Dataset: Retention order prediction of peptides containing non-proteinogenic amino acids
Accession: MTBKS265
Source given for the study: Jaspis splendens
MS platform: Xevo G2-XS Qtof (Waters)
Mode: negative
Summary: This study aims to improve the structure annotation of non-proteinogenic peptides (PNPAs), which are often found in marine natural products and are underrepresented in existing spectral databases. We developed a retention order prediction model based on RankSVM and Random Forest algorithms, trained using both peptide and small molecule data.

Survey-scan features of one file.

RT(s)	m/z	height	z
768	340.860	1.9e3	-
768	102.933	1.4e3	-
768	250.864	7.2e2	-
768	342.851	1.2e3	-
769	146.922	7.4e2	-
772	146.938	1.1e3	-
773	102.947	8.1e2	-
774	358.026	1.9e3	1
775	424.038	1.6e3	1
775	299.046	2.5e3	1
776	216.853	1.5e3	-
776	316.781	8.5e2	-
776	116.928	9.8e3	-
777	100.933	1.4e3	-
777	117.928	8.7e2	-
777	316.780	7.1e2	1
777	272.790	1.1e3	-
781	102.947	7.5e2	-
783	102.950	1.0e3	-
784	146.935	7.2e2	-
787	146.939	9.9e2	-
790	307.859	9.3e2	-
790	146.936	7.8e2	-
791	146.940	7.5e2	-
793	102.949	7.4e2	-
793	145.932	6.9e2	-
793	146.936	7.1e2	-
797	146.938	7.9e2	-
798	146.935	7.5e2	-
798	145.931	7.6e2	-
799	102.949	7.6e2	-
803	146.938	8.3e2	-
806	145.931	8.6e2	-
810	146.940	7.4e2	-
815	307.858	7.8e2	-
818	146.939	7.3e2	-
823	307.859	7.1e2	1
824	146.938	1.0e3	-
835	146.934	7.1e2	-
836	146.938	8.2e2	-
841	146.937	8.5e2	-
897	145.932	7.0e2	-
